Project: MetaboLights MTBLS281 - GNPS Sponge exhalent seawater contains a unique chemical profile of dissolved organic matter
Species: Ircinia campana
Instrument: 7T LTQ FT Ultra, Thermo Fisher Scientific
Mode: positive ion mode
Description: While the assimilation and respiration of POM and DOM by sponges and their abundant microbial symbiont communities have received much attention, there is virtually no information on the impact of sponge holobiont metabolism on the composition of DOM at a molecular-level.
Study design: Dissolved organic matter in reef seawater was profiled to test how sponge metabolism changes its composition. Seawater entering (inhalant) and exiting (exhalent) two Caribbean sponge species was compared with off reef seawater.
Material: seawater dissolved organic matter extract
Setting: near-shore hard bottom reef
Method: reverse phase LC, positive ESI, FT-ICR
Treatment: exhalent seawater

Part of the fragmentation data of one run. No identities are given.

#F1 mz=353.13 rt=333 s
mz = np.array([336.111, 335.069, 334.147, 325.094, 317.993, 317.053, 316.242, 309.152, 308.199, 307.028, 306.158, 299.072, 293.011, 292.161, 291.004, 290.072, 289.042, 279.228])
relInt = np.array([16, 100, 21, 3, 4, 9, 3, 9, 9, 9, 3, 2, 5, 5, 7, 3, 3, 3])

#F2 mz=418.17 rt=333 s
mz = np.array([401.063, 400.174, 399.194, 390.125, 386.330, 382.939, 382.095, 375.128, 374.124, 373.034, 372.114, 364.892, 359.311, 358.225, 357.190, 356.220, 354.154, 338.185])
relInt = np.array([56, 100, 6, 5, 4, 19, 16, 4, 16, 5, 11, 6, 3, 3, 6, 11, 3, 3])

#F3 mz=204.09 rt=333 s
mz = np.array([192.165, 186.982, 185.993, 176.029, 172.056, 167.926, 161.977, 161.121, 160.072, 158.055, 148.032, 144.032, 138.004, 129.948, 127.140, 125.988, 116.136, 83.953])
relInt = np.array([3, 18, 100, 9, 2, 24, 8, 5, 3, 6, 5, 8, 4, 7, 2, 23, 3, 2])

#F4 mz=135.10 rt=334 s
mz = np.array([116.992, 88.884, 72.908])
relInt = np.array([60, 100, 47])

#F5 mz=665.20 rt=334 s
mz = np.array([648.055, 647.072, 646.105, 633.935, 632.743, 629.982, 628.799, 621.249, 620.142, 604.229, 603.091, 602.181, 584.032, 583.058, 572.574, 567.201, 463.753, 462.783])
relInt = np.array([34, 100, 10, 11, 6, 6, 11, 11, 7, 8, 10, 4, 7, 5, 6, 3, 6, 5])

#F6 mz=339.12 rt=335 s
mz = np.array([322.049, 321.107, 320.188, 311.013, 304.048, 303.135, 295.126, 294.116, 293.096, 292.062, 279.047, 277.953, 277.082, 275.028, 259.171, 251.155, 250.156, 207.016])
relInt = np.array([16, 100, 16, 2, 3, 9, 9, 7, 15, 3, 3, 3, 7, 4, 2, 3, 2, 4])

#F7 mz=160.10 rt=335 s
mz = np.array([143.046, 142.027, 118.107, 115.939, 113.938, 97.968, 89.996])
relInt = np.array([4, 100, 2, 15, 2, 12, 2])

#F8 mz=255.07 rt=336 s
mz = np.array([238.012, 237.118, 236.052, 222.066, 211.960, 211.105, 210.146, 209.024, 194.021, 180.941, 179.965, 170.079, 161.970, 158.053, 129.941, 102.955, 101.947, 83.935])
relInt = np.array([5, 24, 17, 12, 5, 3, 2, 3, 2, 7, 36, 2, 6, 3, 6, 14, 100, 11])

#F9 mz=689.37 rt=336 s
mz = np.array([671.874, 671.108, 666.785, 654.071, 653.084, 646.173, 645.321, 643.170, 628.115, 627.308, 608.266, 599.128, 586.236, 497.189, 491.176, 477.517, 408.334, 363.145])
relInt = np.array([50, 100, 15, 16, 15, 12, 21, 7, 9, 22, 7, 8, 7, 8, 10, 10, 6, 8])

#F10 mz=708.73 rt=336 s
mz = np.array([691.089, 690.102, 673.137, 665.188, 664.225, 655.143, 654.283, 648.302, 647.249, 646.228, 634.496, 629.400, 628.007, 512.103, 501.000, 469.382, 451.224, 425.335])
relInt = np.array([84, 100, 17, 15, 18, 11, 20, 6, 6, 14, 6, 14, 14, 8, 7, 18, 8, 6])

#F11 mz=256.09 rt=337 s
mz = np.array([239.162, 238.103, 237.155, 224.085, 223.101, 222.050, 214.053, 212.034, 210.043, 196.081, 181.948, 180.926, 179.968, 150.020, 129.982, 102.932, 101.989, 83.968])
relInt = np.array([10, 38, 16, 4, 6, 8, 6, 22, 10, 6, 90, 6, 10, 100, 3, 12, 82, 9])

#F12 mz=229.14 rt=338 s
mz = np.array([219.881, 212.177, 210.992, 201.033, 198.100, 193.012, 184.993, 183.041, 173.170, 169.957, 169.115, 167.162, 155.983, 155.106, 146.941, 142.114, 141.086, 129.121])
relInt = np.array([6, 45, 100, 13, 31, 16, 6, 9, 7, 5, 6, 11, 12, 5, 13, 8, 5, 8])

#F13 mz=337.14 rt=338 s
mz = np.array([320.077, 319.116, 318.092, 305.167, 301.081, 295.099, 294.291, 293.101, 292.077, 291.037, 290.166, 278.178, 277.129, 276.093, 275.175, 274.137, 273.193, 257.052])
relInt = np.array([24, 100, 15, 3, 6, 3, 4, 12, 7, 12, 3, 5, 7, 3, 10, 4, 4, 3])

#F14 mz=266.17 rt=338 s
mz = np.array([249.104, 248.069, 238.131, 234.108, 230.150, 224.108, 222.113, 221.123, 220.124, 207.139, 206.097, 204.227, 202.978, 188.070, 180.121, 175.156, 164.109, 152.115])
relInt = np.array([6, 100, 4, 3, 3, 6, 18, 4, 13, 4, 14, 10, 4, 3, 5, 3, 4, 3])

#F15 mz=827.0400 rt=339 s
mz = np.array([810.145, 809.172, 808.255, 791.210, 783.120, 772.859, 747.092, 741.165, 652.952, 648.394, 623.263, 575.021, 535.080, 479.013, 374.134, 350.346, 326.119, 324.911])
relInt = np.array([24, 100, 78, 29, 15, 10, 11, 13, 11, 10, 11, 9, 13, 10, 18, 9, 9, 9])

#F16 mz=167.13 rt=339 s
mz = np.array([150.012, 148.935, 140.075, 138.976, 125.928, 124.954, 124.077, 123.115, 121.015, 111.011, 107.113, 94.995, 84.875])
relInt = np.array([15, 32, 20, 5, 15, 33, 4, 2, 4, 100, 4, 2, 3])

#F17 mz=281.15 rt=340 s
mz = np.array([264.014, 263.085, 262.225, 253.141, 249.047, 245.096, 237.050, 235.226, 222.021, 220.963, 220.183, 219.153, 217.167, 208.209, 207.119, 192.074, 166.133, 165.109])
relInt = np.array([15, 100, 12, 7, 7, 8, 20, 15, 7, 7, 8, 9, 4, 14, 7, 4, 4, 4])

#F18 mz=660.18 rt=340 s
mz = np.array([652.271, 650.723, 642.974, 642.076, 641.308, 628.070, 624.803, 624.167, 623.240, 616.208, 615.160, 599.230, 598.179, 589.281, 542.569, 533.475, 475.476, 471.290])
relInt = np.array([6, 9, 44, 100, 27, 11, 17, 13, 7, 25, 25, 6, 12, 6, 7, 9, 6, 6])

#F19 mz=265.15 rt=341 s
mz = np.array([255.776, 248.039, 247.082, 237.138, 230.127, 229.221, 223.039, 221.035, 220.133, 219.049, 209.107, 206.095, 205.125, 204.131, 202.996, 193.194, 191.142, 175.968])
relInt = np.array([2, 16, 100, 4, 2, 4, 3, 42, 4, 12, 2, 3, 5, 8, 2, 3, 3, 2])

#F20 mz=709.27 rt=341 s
mz = np.array([700.159, 691.851, 691.047, 687.063, 681.224, 673.926, 673.163, 665.294, 664.075, 663.339, 655.263, 650.203, 648.232, 647.068, 629.467, 619.882, 619.258, 496.900])
relInt = np.array([10, 19, 100, 6, 6, 6, 19, 13, 6, 6, 9, 8, 6, 6, 6, 5, 8, 6])

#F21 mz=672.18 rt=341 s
mz = np.array([655.015, 654.054, 653.292, 639.662, 637.210, 636.415, 635.877, 628.255, 627.034, 626.016, 619.069, 613.040, 610.155, 609.083, 592.088, 584.179, 579.494, 502.389])
relInt = np.array([18, 100, 32, 5, 13, 10, 13, 17, 6, 7, 17, 8, 19, 6, 16, 6, 5, 6])

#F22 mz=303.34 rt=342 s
mz = np.array([286.124, 285.103, 276.116, 275.062, 271.018, 268.001, 267.031, 260.201, 259.057, 258.090, 257.096, 244.199, 243.253, 241.299, 239.105, 230.980, 228.978, 214.062])
relInt = np.array([88, 100, 9, 12, 6, 6, 7, 25, 26, 19, 16, 12, 15, 8, 8, 7, 5, 8])

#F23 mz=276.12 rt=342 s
mz = np.array([259.020, 258.054, 257.188, 248.158, 246.136, 239.980, 234.039, 233.113, 232.145, 231.009, 230.079, 217.088, 216.216, 215.125, 214.120, 202.134, 178.065, 176.008])
relInt = np.array([18, 100, 6, 9, 6, 7, 5, 3, 21, 6, 20, 4, 17, 4, 10, 4, 4, 4])

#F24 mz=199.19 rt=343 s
mz = np.array([181.950, 181.110, 171.105, 163.137, 158.002, 156.942, 154.007, 153.117, 139.071, 137.070, 135.149, 122.032, 108.106, 98.073, 96.111, 84.098, 83.014, 80.955])
relInt = np.array([30, 100, 30, 18, 44, 10, 10, 16, 13, 14, 7, 7, 10, 6, 7, 8, 8, 12])

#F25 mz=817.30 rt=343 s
mz = np.array([807.777, 800.225, 799.231, 790.494, 781.458, 780.691, 776.672, 773.269, 772.182, 755.059, 736.605, 729.236, 674.074, 611.786, 608.392, 548.717, 539.522, 427.279])
relInt = np.array([15, 27, 100, 12, 16, 20, 11, 11, 14, 12, 18, 10, 11, 15, 16, 10, 14, 10])

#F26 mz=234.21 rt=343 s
mz = np.array([217.014, 216.051, 205.982, 192.058, 190.178, 189.113, 188.123, 174.131, 156.019])
relInt = np.array([6, 36, 4, 3, 3, 2, 4, 100, 9])

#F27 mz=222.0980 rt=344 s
mz = np.array([203.983, 179.990, 161.903, 157.940, 147.969, 146.913, 129.966, 115.993, 101.924, 87.933])
relInt = np.array([20, 7, 3, 2, 100, 2, 12, 4, 6, 21])

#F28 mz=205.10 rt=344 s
mz = np.array([188.014, 186.959, 177.049, 163.045, 159.124])
relInt = np.array([100, 15, 5, 4, 2])

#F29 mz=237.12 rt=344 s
mz = np.array([228.058, 220.004, 219.020, 209.194, 205.154, 201.055, 195.131, 193.184, 192.151, 191.124, 179.205, 178.034, 177.105, 176.115, 175.021, 163.017, 155.007, 152.912])
relInt = np.array([5, 16, 100, 14, 3, 3, 5, 15, 4, 15, 3, 5, 5, 3, 8, 3, 3, 3])

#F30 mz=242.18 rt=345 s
mz = np.array([225.038, 224.066, 219.955, 214.220, 212.195, 210.153, 207.073, 206.053, 200.162, 198.037, 195.990, 182.045, 180.979, 180.042, 179.170])
relInt = np.array([11, 100, 4, 8, 2, 2, 3, 8, 4, 3, 8, 44, 3, 10, 3])
